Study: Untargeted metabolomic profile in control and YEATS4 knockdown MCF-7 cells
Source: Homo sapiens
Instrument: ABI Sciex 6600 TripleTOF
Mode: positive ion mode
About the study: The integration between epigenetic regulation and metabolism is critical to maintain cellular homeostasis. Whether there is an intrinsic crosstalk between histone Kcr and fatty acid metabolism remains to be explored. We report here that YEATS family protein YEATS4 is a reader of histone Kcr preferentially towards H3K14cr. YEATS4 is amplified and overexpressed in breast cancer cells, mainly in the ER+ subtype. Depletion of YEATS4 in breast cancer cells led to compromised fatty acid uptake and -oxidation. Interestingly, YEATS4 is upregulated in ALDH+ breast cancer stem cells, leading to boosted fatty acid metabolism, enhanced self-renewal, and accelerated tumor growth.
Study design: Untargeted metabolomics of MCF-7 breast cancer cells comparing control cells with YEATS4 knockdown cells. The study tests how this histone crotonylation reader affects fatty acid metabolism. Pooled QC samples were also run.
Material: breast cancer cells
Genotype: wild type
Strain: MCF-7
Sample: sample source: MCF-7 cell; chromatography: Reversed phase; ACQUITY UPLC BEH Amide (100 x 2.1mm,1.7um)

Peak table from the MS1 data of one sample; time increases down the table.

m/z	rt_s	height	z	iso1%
301.657	255	5.4e3	-	-
432.254	255	4.9e3	-	-
247.210	255	3.1e3	-	-
244.609	255	2.8e3	-	-
305.148	255	2.7e3	-	-
359.200	255	1.9e3	-	-
312.642	255	1.5e3	-	-
402.669	255	1.5e3	-	-
558.224	255	7.7e3	1	34
103.797	255	4.9e3	-	-
235.173	255	4.4e3	-	-
364.140	255	3.7e3	-	-
248.088	255	3.5e3	-	-
383.148	255	3.3e3	1	28
229.093	255	2.9e3	-	-
411.160	255	2.8e3	-	-
542.245	255	2.8e3	-	-
395.183	255	1.8e3	-	-
277.113	255	1.6e3	-	-
389.175	256	1.0e4	1	10
184.102	256	8.7e3	-	-
257.157	256	8.1e3	-	-
477.194	256	7.0e3	-	-
156.046	256	6.0e3	-	-
373.197	256	3.6e3	-	-
646.243	256	3.0e3	-	-
90.057	256	2.4e3	-	-
340.081	256	2.4e3	-	-
408.148	256	2.0e3	-	-
552.209	256	1.9e3	-	-
592.211	256	1.7e3	-	-
445.139	256	1.5e3	-	-
276.087	256	1.3e3	-	-
331.218	256	2.2e3	-	-
416.071	256	1.5e3	-	-
116.038	256	1.4e3	-	-
60.082	257	3.6e3	-	-
148.119	257	3.4e3	-	-
189.142	258	4.1e3	-	-
236.083	258	2.6e3	-	-
433.113	258	2.6e3	-	-
346.060	258	2.5e3	-	-
284.591	258	1.8e3	-	-
252.061	258	1.0e4	1	14
178.093	258	1.9e3	-	-
313.071	258	1.6e3	-	-
262.990	258	1.5e3	-	-
470.067	258	1.5e3	1	48
481.132	258	1.4e3	1	46
165.056	258	1.4e3	-	-
233.098	258	1.3e3	-	-
312.073	259	4.9e3	-	-
286.040	259	4.1e3	-	-
486.046	259	2.5e3	-	-
298.003	259	2.4e3	-	-
202.051	259	2.1e3	-	-
217.484	260	8.2e3	-	-
300.141	260	6.2e3	-	-
338.980	260	5.3e3	-	-
141.044	260	4.1e3	-	-
410.060	260	3.3e3	-	-
176.074	260	1.7e3	-	-
197.030	260	1.5e3	-	-
181.053	260	9.3e3	-	-
144.106	260	9.2e3	-	-
241.997	260	3.3e3	-	-
315.184	260	3.1e3	-	-
474.113	260	3.0e3	-	-
242.994	260	2.5e3	-	-
387.197	260	2.3e3	-	-
405.153	260	1.8e3	-	-
256.105	260	1.8e3	-	-
398.128	260	1.5e3	-	-
369.078	260	1.5e3	-	-
142.045	260	1.4e3	-	-
218.478	260	1.4e3	-	-
417.085	261	6.9e3	-	-
167.095	261	5.3e3	-	-
359.050	261	4.0e3	1	26
398.990	261	3.9e3	-	-
488.161	261	3.8e3	-	-
217.113	261	2.1e3	-	-
451.071	261	1.9e3	-	-
146.923	261	1.5e3	-	-
315.020	261	1.5e3	-	-
568.313	261	1.5e3	-	-
695.122	261	1.5e3	-	-
496.976	261	1.3e3	-	-
232.058	262	1.2e4	-	-
353.095	262	9.8e3	-	-
435.041	262	6.6e3	1	30
506.117	262	6.6e3	1	51
205.093	262	5.1e3	-	-
303.996	262	4.5e3	-	-
321.091	262	4.5e3	-	-
206.023	262	4.0e3	-	-
246.054	262	3.7e3	-	-
260.967	262	3.2e3	-	-
356.042	262	2.8e3	-	-
540.111	262	2.7e3	-	-
401.106	262	2.5e3	-	-
201.166	262	2.5e3	-	-
106.051	262	2.4e3	-	-
98.074	262	1.8e3	-	-
261.983	262	1.6e3	-	-
490.142	262	1.5e3	-	-
566.142	262	1.4e3	-	-
347.987	262	1.3e3	-	-
272.013	262	1.3e3	-	-
345.199	262	1.3e3	-	-
270.018	262	1.0e4	-	-
102.058	262	6.5e3	-	-
347.065	262	4.3e3	-	-
341.097	262	4.1e3	-	-
303.132	262	4.1e3	-	-
253.566	262	3.2e3	-	-
419.064	262	2.2e3	-	-
254.042	262	2.0e3	-	-
234.055	262	2.0e3	-	-
61.012	262	1.9e3	-	-
522.146	262	1.9e3	-	-
239.110	262	1.5e3	-	-
192.004	262	1.3e3	-	-
346.009	263	1.3e4	-	-
229.040	263	1.2e4	-	-
330.030	263	4.9e3	1	37
341.093	263	4.6e3	-	-
148.047	263	4.3e3	-	-
244.088	263	3.1e3	-	-
111.007	263	2.1e3	-	-
504.000	263	1.7e3	-	-
302.549	263	1.4e3	-	-
244.585	263	3.6e3	-	-
125.029	263	3.1e3	-	-
362.036	263	3.1e3	-	-
179.033	263	2.1e3	-	-
532.313	263	1.8e3	-	-
266.045	263	1.4e3	-	-
83.000	264	5.5e3	-	-
157.022	265	7.7e3	-	-
312.073	265	4.4e3	1	24
122.084	266	3.4e3	-	-
282.130	266	3.3e3	1	23
135.125	266	1.8e3	-	-
287.102	266	1.3e3	-	-
159.001	266	8.3e3	-	-
146.086	267	5.2e3	-	-
246.143	267	3.4e3	-	-
143.060	267	2.0e3	-	-
240.996	268	1.3e4	-	-
214.961	268	7.8e3	-	-
274.985	268	2.5e3	1	9
198.983	268	2.3e3	-	-
414.971	269	7.0e3	-	-
139.054	269	5.2e3	-	-
162.081	269	4.4e3	-	-
486.047	269	2.5e3	-	-
220.126	269	2.0e3	-	-
130.054	269	2.0e3	-	-
116.074	269	1.9e3	-	-
323.002	269	1.8e3	-	-
372.957	269	1.5e3	-	-
180.083	269	7.2e3	-	-
138.070	269	6.2e3	-	-
338.981	269	6.0e3	1	10
180.984	269	4.2e3	-	-
260.170	269	3.5e3	1	14
470.068	269	1.5e3	-	-
242.159	270	1.5e3	-	-
215.146	271	9.2e3	-	-
335.140	271	3.0e3	-	-
172.949	271	1.8e3	-	-
274.176	271	1.6e3	1	22
136.066	273	4.8e3	-	-
155.086	273	2.2e3	-	-
123.059	273	7.0e3	-	-
183.050	273	3.8e3	-	-
141.070	274	7.1e3	-	-
321.971	274	4.4e3	-	-
451.963	274	3.3e3	-	-
245.981	274	2.8e3	-	-
310.978	274	2.2e3	-	-
237.095	274	1.6e3	-	-
313.032	274	1.4e3	-	-
205.003	275	1.3e4	-	-
468.538	275	2.0e3	-	-
582.570	276	1.4e4	1	56
396.039	276	1.4e4	-	-
1143.216	276	1.2e4	-	-
398.043	276	1.2e4	-	-
1018.196	276	1.2e4	-	-
789.078	276	1.0e4	-	-
457.549	276	9.9e3	-	-
645.082	276	9.4e3	2	46
253.042	276	8.6e3	-	-
664.057	276	8.1e3	1	30
914.097	276	7.8e3	1	33
520.060	276	7.5e3	1	44
273.016	276	7.4e3	-	-
770.103	276	6.9e3	-	-
707.594	276	6.5e3	1	68
332.531	276	6.2e3	-	-
1145.215	276	5.8e3	-	-
189.024	276	5.8e3	-	-
518.114	276	5.6e3	-	-
832.616	276	5.1e3	-	-
583.072	276	4.5e3	-	-
388.050	276	4.3e3	-	-
1023.152	276	4.0e3	-	-
648.082	276	3.5e3	-	-
271.019	276	3.2e3	-	-
593.560	276	3.1e3	2	39
791.073	276	3.1e3	-	-
222.019	276	3.0e3	-	-
601.546	276	3.0e3	2	46
397.037	276	2.9e3	-	-
726.567	276	2.8e3	1	61
656.074	276	2.8e3	-	-
307.006	276	2.6e3	-	-
399.038	276	2.4e3	-	-
125.647	276	2.3e3	-	-
520.562	276	2.2e3	-	-
531.051	276	2.2e3	2	37
777.102	276	2.1e3	-	-
632.187	276	1.9e3	-	-
418.006	276	1.9e3	-	-
270.522	276	1.8e3	-	-
575.083	276	1.8e3	-	-
898.124	276	1.6e3	-	-
541.352	276	1.6e3	2	38
1025.155	276	1.5e3	-	-
1032.129	276	1.3e3	-	-
539.037	276	8.9e3	-	-
447.257	276	3.6e3	-	-
476.523	276	3.6e3	2	30
208.177	276	2.1e3	-	-
602.544	276	1.7e3	-	-
335.121	276	1.7e3	-	-
541.033	276	1.7e3	-	-
269.171	277	8.0e3	-	-
702.005	277	2.0e3	-	-
171.082	277	1.8e3	-	-
156.082	278	4.8e3	-	-
110.074	278	3.3e3	-	-
378.033	278	2.6e3	-	-
302.044	278	1.6e3	-	-
121.068	278	9.9e3	-	-
261.143	278	6.0e3	-	-
175.125	278	5.8e3	-	-
77.040	278	4.1e3	-	-
107.052	278	3.4e3	-	-
359.138	278	2.7e3	-	-
109.067	278	2.6e3	-	-
112.090	278	2.4e3	-	-
475.030	278	2.4e3	-	-
117.061	278	2.3e3	-	-
288.108	278	2.1e3	-	-
381.121	278	1.5e3	-	-
397.093	278	1.5e3	-	-
327.118	278	1.4e3	-	-
273.123	279	1.4e4	-	-
342.076	279	1.3e4	-	-
268.137	279	5.7e3	-	-
197.067	279	5.5e3	-	-
224.992	279	4.2e3	-	-
530.165	279	3.3e3	-	-
284.110	279	2.8e3	-	-
287.123	279	2.1e3	-	-
390.095	279	2.1e3	-	-
246.154	279	1.8e3	-	-
356.092	279	1.4e3	-	-
170.098	279	1.3e3	-	-
452.084	280	8.5e3	-	-
516.081	280	6.9e3	-	-
168.002	280	6.3e3	-	-
299.104	280	6.0e3	-	-
478.130	280	5.2e3	-	-
212.048	280	4.5e3	-	-
293.022	280	3.9e3	-	-
399.161	280	1.7e3	-	-
440.119	280	1.6e3	-	-
401.255	281	8.6e3	-	-
202.078	281	8.1e3	-	-
201.094	281	4.8e3	-	-
246.038	281	2.3e3	-	-
423.238	281	2.2e3	-	-
298.057	281	1.7e3	-	-
303.098	281	1.3e4	-	-
276.191	281	1.0e4	-	-
367.096	281	6.3e3	-	-
106.053	281	3.9e3	-	-
363.104	281	1.6e3	-	-
166.092	282	1.3e4	1	13
314.035	282	3.5e3	-	-
287.139	282	3.5e3	-	-
152.075	282	2.5e3	-	-
371.095	282	1.5e3	-	-
169.102	282	1.3e3	-	-
245.159	283	7.1e3	-	-
180.108	283	5.0e3	-	-
357.228	283	2.2e3	-	-
256.974	284	1.1e4	-	-
240.996	284	2.6e3	-	-
328.051	284	1.5e3	-	-
124.028	284	7.0e3	-	-
248.034	284	2.0e3	-	-
230.079	285	9.9e3	-	-
238.045	285	4.1e3	-	-
214.962	285	3.7e3	-	-
180.984	285	2.6e3	-	-
272.021	285	2.4e3	-	-
246.156	285	2.1e3	-	-
252.062	285	2.0e3	-	-
214.101	285	1.9e3	-	-
329.021	285	1.3e3	-	-
444.289	286	7.8e3	-	-
226.114	286	7.8e3	-	-
167.037	286	6.7e3	-	-
302.104	286	5.7e3	-	-
286.124	286	3.3e3	-	-
429.236	286	2.9e3	-	-
172.948	286	1.7e3	-	-
685.234	286	1.5e3	-	-
208.177	286	2.1e3	-	-
664.144	286	1.6e3	-	-
512.279	286	1.6e3	-	-
261.065	286	1.5e3	-	-
538.188	286	1.3e3	-	-
610.208	286	1.3e3	-	-
162.118	286	1.3e3	-	-
60.082	286	1.3e3	-	-
203.508	286	1.0e4	1	12
537.185	286	2.0e3	-	-
351.134	286	1.6e3	-	-
257.977	286	1.6e3	-	-
338.980	287	2.0e3	-	-
354.253	287	1.8e3	-	-
391.301	287	1.3e3	-	-
236.138	288	2.7e3	-	-
219.026	288	2.6e3	-	-
244.180	288	1.4e3	-	-
170.069	288	1.3e4	1	10
243.178	288	1.3e4	1	10
130.090	288	4.9e3	-	-
122.075	288	3.4e3	-	-
231.105	288	2.7e3	-	-
152.059	288	2.5e3	-	-
254.170	288	1.9e3	-	-
250.996	288	1.6e3	-	-
131.085	289	1.2e4	-	-
166.090	289	8.0e3	-	-
200.054	289	3.3e3	-	-
246.153	289	1.5e3	-	-
225.215	289	1.4e3	-	-
160.113	290	4.0e3	-	-
373.226	290	1.3e3	-	-
271.107	290	5.9e3	1	15
335.104	290	3.4e3	-	-
386.173	290	3.2e3	-	-
303.080	290	2.3e3	-	-
418.149	290	1.9e3	-	-
312.019	290	1.4e3	-	-
68.051	291	1.2e4	1	6
406.142	291	1.2e4	1	16
291.074	291	5.8e3	1	12
198.068	291	5.7e3	1	20
326.624	291	5.6e3	2	42
422.108	291	4.5e3	1	22
499.227	291	4.2e3	1	25
287.102	291	4.2e3	-	-
192.584	291	4.0e3	-	-
329.114	291	3.9e3	-	-
261.101	291	3.7e3	-	-
450.171	291	3.6e3	1	26
559.159	291	3.5e3	1	33
269.592	291	3.5e3	-	-
138.057	291	3.4e3	-	-
390.164	291	3.4e3	1	31
236.029	291	3.0e3	-	-
154.022	291	2.9e3	-	-
521.201	291	2.7e3	1	34
285.123	291	2.6e3	-	-
428.125	291	2.4e3	1	20
403.135	291	2.2e3	-	-
195.051	291	2.1e3	-	-
318.637	291	2.1e3	-	-
395.146	291	2.1e3	-	-
313.137	291	1.9e3	1	33
69.859	291	1.9e3	-	-
414.125	291	1.8e3	-	-
543.182	291	1.7e3	1	43
636.265	291	1.7e3	-	-
538.181	291	1.7e3	-	-
351.098	291	1.6e3	-	-
367.065	291	1.5e3	-	-
652.245	291	1.4e3	-	-
345.599	291	1.4e3	-	-
388.154	291	1.3e3	-	-
115.725	292	2.7e3	-	-
81.047	292	2.2e3	-	-
